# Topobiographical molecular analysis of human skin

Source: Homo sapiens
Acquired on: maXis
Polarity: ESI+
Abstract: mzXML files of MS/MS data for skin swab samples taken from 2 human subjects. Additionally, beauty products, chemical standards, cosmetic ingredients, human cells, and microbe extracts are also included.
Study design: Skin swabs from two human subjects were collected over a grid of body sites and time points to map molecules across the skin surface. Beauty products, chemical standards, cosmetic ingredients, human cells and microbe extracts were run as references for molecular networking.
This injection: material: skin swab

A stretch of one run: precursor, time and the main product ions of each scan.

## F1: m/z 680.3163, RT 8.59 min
strong (>30%): 337.1057 365.1363
medium (5-30%): 338.1077 366.1400
weak (<5%): 184.8840 197.1608 283.2641 298.1789 339.1064 366.3345 367.1404 368.1514 407.0463 622.5007 663.4380 677.4502 677.5115 678.4727

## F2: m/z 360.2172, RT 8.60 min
strong (>30%): 163.0756
medium (5-30%): 105.0333 164.0794
weak (<5%): 97.9964 106.0410 107.0309 109.9764 162.8917 162.9958 163.0406 165.0763 209.1531 222.1243 247.0635 305.1686

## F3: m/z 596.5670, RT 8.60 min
strong (>30%): 579.4812 580.4852
medium (5-30%): 123.1188 133.0869 169.0934 177.1149 265.1656 267.1712 319.2027 327.1966 341.3481 385.3677 491.4309 581.4873
weak (<5%): 125.0946 163.0770 209.1531 321.2129

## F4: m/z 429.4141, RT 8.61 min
strong (>30%): 105.0698 107.0822 117.0671 119.0827 131.0877 185.1409 283.1093 329.3279 411.3654
medium (5-30%): 97.1028 111.1179 115.0633 143.0871 184.0307 195.1225 201.1650 291.1581 427.3538

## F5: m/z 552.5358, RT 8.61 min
strong (>30%): 535.4583 536.4592
medium (5-30%): 123.9519 131.0914 133.0848 142.0900 205.1040 221.1426 234.9642 243.1692 275.2128 283.1725 289.8737 337.1066 371.2603 385.3698 471.9883 537.4684

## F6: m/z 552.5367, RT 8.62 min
strong (>30%): 535.4540 536.4613
medium (5-30%): 133.0859 135.0917 185.1358 265.1632 283.1713 284.1751 296.2524 327.2636 341.3350 342.3381 375.3338 429.3894
weak (<5%): 115.1103 170.9887 226.9539 311.3125

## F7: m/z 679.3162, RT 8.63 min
strong (>30%): 337.1027 365.1355
medium (5-30%): 338.1024 366.1394 367.1404 676.6146
weak (<5%): 98.0752 112.0841 149.1290 243.1413 255.1703 269.2487 279.9732 283.2654 284.2915 401.2664 422.2245 671.5512

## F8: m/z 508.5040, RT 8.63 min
strong (>30%): 491.4298
medium (5-30%): 117.0927 125.1346 133.0876 141.1113 177.1100 195.2142 217.1649 239.1496 249.1870 253.2144 265.0661 341.3380 343.3037 395.3656 489.3989 492.4333 505.3765

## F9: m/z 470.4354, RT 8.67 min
strong (>30%): 107.0849 162.1365 190.0457 197.1149 197.9715 219.2122 250.2461 265.9541 267.2202 325.1881 333.2693 342.2328 381.3194 413.3692 415.3200 432.4387 437.3801 467.3436

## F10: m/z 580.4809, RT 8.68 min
strong (>30%): 568.9294 569.4345 569.9372 577.4484 577.9501 578.4495
medium (5-30%): 115.1121 173.1525 231.1953 269.7110 272.1951 328.2588 405.3264 570.4368 571.4076 571.9062 572.4133 578.9495

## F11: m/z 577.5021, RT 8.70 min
strong (>30%): 115.1120 173.1541 568.9353 569.4355
medium (5-30%): 117.0913 175.1313 231.1929 243.1762 261.1038 269.7204 289.2346 298.7411 337.0991 536.5770 569.9358 570.4382 571.4108 571.9121

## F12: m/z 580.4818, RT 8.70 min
strong (>30%): 173.1525 568.9333 569.4360 571.4073 577.4470 577.9485 578.4512
medium (5-30%): 115.1115 117.0929 231.1963 233.1781 269.7177 298.7380 569.9370 570.4352 571.9169 572.4169 578.9492

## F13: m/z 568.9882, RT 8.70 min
strong (>30%): 115.1118 173.1542 214.1567 231.1938 233.1749 269.7174 289.2393 291.2114 405.3221
medium (5-30%): 117.0908 175.1322 241.2054 243.1739 270.2271 298.7379 327.7583 337.0932 365.1351

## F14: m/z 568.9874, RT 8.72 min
strong (>30%): 115.1119 173.1537 231.1956 233.1753 269.7201 298.7387
medium (5-30%): 174.1541 214.1531 241.2028 243.1742 272.1962 290.2477 347.2817 357.2862 369.2642 405.3237 422.3471 446.3171

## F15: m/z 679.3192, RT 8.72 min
strong (>30%): 337.1052 365.1346 366.1380
medium (5-30%): 338.1071
weak (<5%): 117.0909 185.1330 219.0798 230.8226 283.2665 298.7288 321.2509 367.1342 385.7898 532.4318 573.4570 592.4750 593.5132 664.4651

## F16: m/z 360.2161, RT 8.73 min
strong (>30%): 105.0328 163.0757
medium (5-30%): 107.0705 164.0777
weak (<5%): 81.8756 104.9741 106.0362 107.9632 110.0808 122.9777 165.0859 226.9483 317.1990

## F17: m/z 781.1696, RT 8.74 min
strong (>30%): 337.1057 338.1122 365.1344 465.3673 466.3695 778.6770
medium (5-30%): 115.1129 117.0892 173.1537 231.1960 255.2296 256.2369 330.3028 441.3319 512.4130 665.5309 677.5104 779.6424

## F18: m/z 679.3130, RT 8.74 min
strong (>30%): 337.1028 365.1347
medium (5-30%): 283.2631 338.1072 366.1402 677.6014
weak (<5%): 136.0873 147.1181 230.9129 243.0944 261.2182 301.2183 363.1447 592.4874 607.7413 676.6215 677.4416 677.4740

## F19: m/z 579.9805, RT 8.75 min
strong (>30%): 568.9341 569.4338 577.4464 577.9467
medium (5-30%): 115.1121 117.0912 173.1530 233.1746 243.1739 269.7166 272.1958 298.7369 569.9324 570.4321 571.4118 571.9107 572.4122 578.4488

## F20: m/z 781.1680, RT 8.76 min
strong (>30%): 115.1116 173.1527 175.1322 255.2264 283.2628 337.1069 338.1105 339.1079 365.1343 366.1406 465.3711 466.3708 773.5800 778.4987 778.6879
medium (5-30%): 191.1050 427.3084 779.5842

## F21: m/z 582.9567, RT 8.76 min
strong (>30%): 579.9224 580.4255 580.9277
medium (5-30%): 173.1506 214.1568 243.1771 272.1971 272.6989 280.2607 330.2415 347.2723 570.9455 571.4135 571.9081 572.4125 572.9229 580.7518 581.4246

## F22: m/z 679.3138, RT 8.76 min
strong (>30%): 337.1046 365.1353
medium (5-30%): 338.1076 366.1385
weak (<5%): 141.1112 143.1110 168.8918 213.1257 229.1609 339.1058 367.1410 369.1523 395.3063 438.4962 627.4118 676.6168 677.4878 677.6252

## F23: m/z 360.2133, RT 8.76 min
strong (>30%): 163.0754
medium (5-30%): 105.0333 164.0776
weak (<5%): 86.9795 104.9536 106.0360 107.9652 165.0782 230.1854 250.0887 274.9325 302.7317 357.1903

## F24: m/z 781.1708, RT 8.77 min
strong (>30%): 115.1117 173.1532 231.1956 283.2626 337.1075 365.1360 779.6548
medium (5-30%): 117.0915 203.1695 233.1773 255.2273 366.1330 367.1648 465.3721 603.4230 772.5807 778.5319 778.6995

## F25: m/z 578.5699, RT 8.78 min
strong (>30%): 115.1118 173.1541 214.1547 243.1772 560.5012 561.5032
medium (5-30%): 176.1319 185.1342 231.1959 232.1978 260.2366 289.2343 301.2193 337.1013 405.3185 542.4938 568.9288 569.4334

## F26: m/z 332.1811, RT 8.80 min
strong (>30%): 149.0602
medium (5-30%): 105.0324 150.0633
weak (<5%): 98.9851 106.0360 129.9828 134.1068 148.9543 151.0632 184.8922 203.0278 209.1143 231.8597 269.8755 313.3028

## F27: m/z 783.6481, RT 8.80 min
strong (>30%): 173.1567 780.5927 781.0924 781.6018
medium (5-30%): 115.1108 117.0924 175.1304 231.1965 233.1729 255.2339 299.2459 365.1324 445.3134 459.3270 485.3343 772.0773 780.6680 782.0980

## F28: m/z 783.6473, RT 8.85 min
strong (>30%): 780.5917 781.0939 781.5966
medium (5-30%): 117.0905 173.1537 231.1961 365.1351 366.1432 465.3710 772.5859 782.0938
weak (<5%): 115.1127 174.1543 337.1047 371.2421 424.3230 429.2762 737.4954

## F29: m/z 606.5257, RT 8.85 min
strong (>30%): 115.1131 597.9575 598.4565 600.4300
medium (5-30%): 91.0748 117.0898 173.1533 175.1375 261.1100 298.7409 348.2770 365.1353 366.1382 538.4222 587.4689 598.9565 599.4570 604.3010

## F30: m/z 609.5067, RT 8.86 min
strong (>30%): 423.3602 597.9520 598.4561 606.4678 606.9703 607.4692 607.9743
medium (5-30%): 117.0878 173.1509 174.1583 231.1900 241.2399 296.2334 327.7713 424.3703 593.4960 598.9507 600.4373

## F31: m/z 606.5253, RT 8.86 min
strong (>30%): 117.0918 173.1535 270.2236 597.9546 598.4554 600.9276
medium (5-30%): 115.1104 231.1973 233.1768 272.1949 283.2600 298.7365 327.7567 366.1399 598.9573 599.4631 600.4378 604.4595

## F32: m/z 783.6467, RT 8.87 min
strong (>30%): 173.1523 365.1359 780.5921 781.0945 781.5974
medium (5-30%): 115.1113 117.0905 175.1355 231.1964 429.2771 772.0891 774.5422 782.1012
weak (<5%): 159.1344 197.1113 233.1751 366.1412 679.4518

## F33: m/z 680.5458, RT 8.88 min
strong (>30%): 337.1043 365.1357 366.1361 663.4515
medium (5-30%): 251.0493 327.0799 338.1109 339.1101 383.1454 439.2014 440.2122 495.2662 607.3979 608.3983 664.4572 665.4619 677.4975 677.6110

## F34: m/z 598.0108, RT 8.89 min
strong (>30%): 115.1108 117.0925 141.1155 173.1557 214.1526 231.1963 233.1741 269.7198 270.2208 298.7370 299.2462 327.7643 405.3261 596.4337
medium (5-30%): 159.1441 347.2738 385.8012 560.4905

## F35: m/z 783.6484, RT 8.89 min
strong (>30%): 780.5932 781.0944 781.5994
medium (5-30%): 115.1122 117.0919 173.1546 175.1315 233.1709 311.2148 337.1011 365.1355 782.0964
weak (<5%): 231.1973 232.1992 283.2580 366.1390 772.5780 779.7037

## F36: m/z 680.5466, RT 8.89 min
strong (>30%): 337.1031 365.1365 383.1389 439.2017 663.4531 664.4543
medium (5-30%): 251.0447 308.1057 327.0782 328.0802 338.1089 366.1400 384.1435 440.2043 495.2633 607.3883 608.3866 665.4691

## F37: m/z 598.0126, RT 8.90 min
strong (>30%): 115.1115 117.0903 173.1538 175.1334 231.1963 233.1747 269.7177 298.7391 299.2417 327.7585 356.7811
medium (5-30%): 141.1137 270.7208 272.1931 289.2328 301.2251 336.7665 405.3223

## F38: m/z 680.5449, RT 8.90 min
strong (>30%): 365.1357 439.1997 663.4531
medium (5-30%): 251.0476 307.1091 327.0770 328.0848 337.1034 338.1046 366.1388 383.1420 384.1417 440.2039 495.2677 496.2684 664.4557 665.4607
weak (<5%): 551.3363

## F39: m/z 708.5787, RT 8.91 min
strong (>30%): 365.1346 439.2018 663.4536
medium (5-30%): 191.1133 327.0795 327.1234 328.0792 366.1382 383.1410 384.1453 440.2057 495.2617 496.2723 607.3824 608.4113 664.4623 665.4669 708.5851

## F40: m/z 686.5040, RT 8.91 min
strong (>30%): 137.0935 155.0729 189.1284 206.1362 245.1421 252.1651 282.2569 324.1561 365.1216 498.2758 570.3326 609.4191 611.9151 665.4596 666.4616 668.4222 683.5154 686.5063

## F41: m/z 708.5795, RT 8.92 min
strong (>30%): 365.1349 383.1394 439.2014 663.4480 664.4565
medium (5-30%): 327.0779 366.1359 367.1442 384.1442 440.2042 495.2657 496.2714 607.3865 665.4644
weak (<5%): 441.2048 497.2690 608.3945 705.5692

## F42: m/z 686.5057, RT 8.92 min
strong (>30%): 109.1025 122.1083 129.0715 149.0951 271.2821 290.7209 293.2316 322.2296 375.2556 383.1444 441.2654 442.2159 529.4399 665.4456 666.4665 667.5438 683.5295 683.5728

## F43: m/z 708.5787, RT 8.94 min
strong (>30%): 327.0772 365.1365 383.1392 439.2034 495.2638 663.4509 664.4561
medium (5-30%): 307.1061 337.1013 366.1389 367.1387 384.1452 440.2036 441.2107 496.2682 607.3839 665.4594
weak (<5%): 608.3913

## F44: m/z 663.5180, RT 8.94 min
strong (>30%): 327.0761 328.0834 383.1407 439.2029 607.3916 608.3973
medium (5-30%): 105.0698 141.1105 251.0475 307.1073 384.1440 440.2080 495.2713 551.3237 552.3329 609.3922 660.5971 661.4930

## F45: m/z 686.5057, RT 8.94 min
strong (>30%): 383.1421 395.3735 665.4587
medium (5-30%): 107.9694 111.1242 149.1339 215.1590 233.1725 270.7091 298.7320 330.2054 357.7656 381.0241 494.9216 600.5233 666.4689 667.4688 684.5779

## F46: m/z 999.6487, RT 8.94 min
strong (>30%): 337.1045
medium (5-30%): 338.1085 685.4351 686.4379 687.4318
weak (<5%): 184.8867 241.2013 306.9671 335.1593 335.1921 339.1144 378.1304 443.1217 610.9219 664.4584 685.5250 694.7706 700.7633

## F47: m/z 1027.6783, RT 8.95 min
strong (>30%): 365.1358
medium (5-30%): 366.1408 367.1441 685.4315 686.4362
weak (<5%): 203.0533 228.8570 243.0981 317.1988 351.2479 383.1423 445.2840 496.2600 599.4615 664.4281 665.4631 687.5360 812.3085

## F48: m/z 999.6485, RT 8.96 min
strong (>30%): 337.1049
medium (5-30%): 338.1078 685.4391 686.4309
weak (<5%): 158.9621 172.0747 183.9444 227.0349 309.2916 339.1084 356.0753 440.1975 495.2712 553.3430 686.4381 687.4496 690.8090 996.7749

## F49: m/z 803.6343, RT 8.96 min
strong (>30%): 112.0873 141.1129
medium (5-30%): 98.0718 117.0899 133.0938 138.9858 142.1150 143.1108 265.2540 283.2592 327.0803 439.2038 495.2672 496.2589 663.4145 733.5128 734.5132 735.5098

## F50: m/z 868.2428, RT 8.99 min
strong (>30%): 117.0923 173.1528 231.2004
medium (5-30%): 115.1134 143.1064 176.1334 192.9513 233.1689 234.1745 255.2297 403.2968 548.8625 611.4142 658.5027 765.2064 861.2009 865.6008 866.3259

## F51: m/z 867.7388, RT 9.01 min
strong (>30%): 115.0741 115.1086 117.0891 123.1189 158.1235 173.1538 175.1345 231.1918 233.1730 255.2335 338.1104 347.2870 453.9060 598.4547 786.5451 864.6463 865.6232 866.0363

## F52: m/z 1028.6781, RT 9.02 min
strong (>30%): 365.1349
medium (5-30%): 243.0547 363.2285 366.1400 367.1429 685.4343 686.4426 687.4297
weak (<5%): 145.0970 283.2936 291.1313 342.2660 360.8111 496.2703 503.3443 580.3676 663.4432 1024.6558

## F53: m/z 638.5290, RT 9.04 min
strong (>30%): 626.9714 635.4855 635.9948 636.4988
medium (5-30%): 90.9098 123.1123 173.1553 211.0902 269.7177 298.7411 315.2720 337.1035 463.3760 512.3821 617.4960 627.5319 636.9920 638.5317

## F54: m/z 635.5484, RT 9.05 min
strong (>30%): 173.1528 175.1356 231.1955 626.9766 627.4720 627.9736 629.4520
medium (5-30%): 117.0907 233.1736 283.2657 323.2475 327.7585 504.3883 618.4645 628.4717 629.9545 630.4570 633.4745

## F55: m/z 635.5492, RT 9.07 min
strong (>30%): 115.1112 117.0893 173.1543 626.9736 627.4771 627.9828
medium (5-30%): 175.1343 231.1933 233.1695 261.2022 283.2620 298.7389 330.2292 628.4749 629.4512 629.9575 633.4113 633.5017

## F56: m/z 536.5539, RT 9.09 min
strong (>30%): 263.2469 270.2428 280.2623 282.2637 284.2905 298.2754 308.2845 326.3029 518.4933 519.4940 520.4940
medium (5-30%): 119.0820 151.0779 162.1010 249.1872 287.9712 295.2269 500.5110

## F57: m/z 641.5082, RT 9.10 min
strong (>30%): 637.9663 638.4682 638.9702 639.4702
medium (5-30%): 115.1134 243.1713 272.1969 309.2793 629.4469 629.9495 630.4493 639.9628
weak (<5%): 117.0926 173.1537 214.1521 233.1776 621.4213 637.8304

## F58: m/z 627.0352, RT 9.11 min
strong (>30%): 115.1111 173.1518 174.1556 231.1974 269.7188 270.2227 289.2367 298.7374 330.2417 624.5460
medium (5-30%): 117.0886 233.1754 301.2145 327.7597 328.2602 347.2777 356.7760 624.7979

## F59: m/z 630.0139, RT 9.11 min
strong (>30%): 173.1543 231.1931 233.1719 269.7182 283.2656 298.7396 626.9723 627.4725 627.9765
medium (5-30%): 115.1109 117.0952 214.1568 243.1782 289.2382 301.2155 330.2320 359.2525 412.3663

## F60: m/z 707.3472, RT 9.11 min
strong (>30%): 365.1358
medium (5-30%): 269.2506 327.0854 366.1385 367.1420 383.1328 495.2721 663.4552 664.4543 704.6342 705.6490
weak (<5%): 203.1582 231.8810 268.1636 328.0809 473.8350 705.4879 705.5670

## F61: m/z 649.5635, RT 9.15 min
strong (>30%): 337.1044
medium (5-30%): 338.1086
weak (<5%): 99.0781 115.0784 141.1141 173.1525 213.0301 223.8853 262.2589 267.1454 339.1089 443.3857 626.8447 645.9551 646.4476 646.5594 646.6094 646.9606

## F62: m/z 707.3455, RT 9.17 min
strong (>30%): 365.1354
medium (5-30%): 269.2560 285.2883 366.1378 367.1440 439.1978 440.2109 705.6263
weak (<5%): 125.0947 192.9540 270.2547 395.3579 399.2657 543.4302 640.4310 664.4531 703.6290 705.5356

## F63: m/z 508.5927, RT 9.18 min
strong (>30%): 91.0539 100.0742 107.0479 116.1088 141.1114 189.1624 205.1925 207.1023 214.2129 237.1548 256.2625 269.2464 273.2506 284.2974 353.3007 365.1470 465.3850 476.5223

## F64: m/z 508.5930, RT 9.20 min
strong (>30%): 256.2646
medium (5-30%): 91.0521 102.0893 158.1611 163.0697 165.1405 175.1322 209.1506 269.2487 271.2663 276.8584 283.1672 284.2979 373.7092 381.3197 470.3404 493.3842 505.3906

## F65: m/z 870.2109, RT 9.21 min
strong (>30%): 867.6553 868.1585 868.6583
medium (5-30%): 114.9463 115.1143 117.0909 173.1533 231.1949 233.1729 242.8566 242.9991 255.2289 337.0933 353.1515 365.1299 387.0252 859.6299 860.1254

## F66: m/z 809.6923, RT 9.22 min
strong (>30%): 173.1581 211.0383 267.2431 283.2612 365.1354 366.1378 726.9697 806.6687 807.5318
medium (5-30%): 115.0742 119.0930 141.0918 337.1156 347.2872 473.3724 485.3613 553.3811 590.4417

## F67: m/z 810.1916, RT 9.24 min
strong (>30%): 115.1159 117.0888 173.1531 233.1785 243.9390 283.2625 289.2514 365.1397 366.1446 539.1374 605.4207 808.6838
medium (5-30%): 115.0762 217.1651 231.1968 529.3074 802.9291 804.4623

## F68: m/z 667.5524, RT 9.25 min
strong (>30%): 664.5048 665.0085 665.5084
medium (5-30%): 115.1131 117.0901 231.1960 269.8431 295.1927 298.7391 347.2696 353.0846 365.1334 655.9849 656.5022 662.4831 663.8257 665.4506 666.0092

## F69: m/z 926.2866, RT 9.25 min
strong (>30%): 922.0123 923.0064
medium (5-30%): 173.1525 184.2062 230.8286 233.1784 243.9413 283.2528 309.2813 329.9238 333.0734 589.8229 751.6972 841.7329 922.7375 923.5936 923.8996 924.0169

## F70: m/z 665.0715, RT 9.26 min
strong (>30%): 115.1104 141.1146 241.2030 269.7124 337.0989 353.0831 655.9988 656.4965 656.9998 657.4886 658.4716 661.4957 661.5406 662.5090 662.9960 663.4565 663.4953 663.5518

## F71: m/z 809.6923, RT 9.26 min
strong (>30%): 115.1134 116.1164 173.1558 231.1993 283.2626 290.2445 337.0959 365.1345 366.1367 806.5800 806.6729 807.5885
medium (5-30%): 115.0698 117.0863 269.7222 366.2892 430.2913 705.4825

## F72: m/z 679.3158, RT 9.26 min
strong (>30%): 337.1049 365.1359
medium (5-30%): 284.2662 338.1089 366.1393 677.6083
weak (<5%): 173.1503 233.1726 269.7190 297.2768 328.2934 339.1056 367.1378 663.4583 664.4456 676.6091 677.4760 677.5185

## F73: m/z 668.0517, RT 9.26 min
strong (>30%): 664.5069 665.0104
medium (5-30%): 173.1527 175.1329 231.1935 243.1942 272.1933 365.1383 428.3056 655.9885 656.4995 656.9973 658.9830 663.4763 665.5139 665.5731 666.0101 666.5183

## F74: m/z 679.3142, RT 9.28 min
strong (>30%): 337.1038 365.1364
medium (5-30%): 338.1057 366.1410 367.1409 677.4568 677.6091
weak (<5%): 157.1249 283.2663 305.2141 339.1172 363.8010 365.8784 419.2843 439.1997 495.2538 675.9646 676.6113
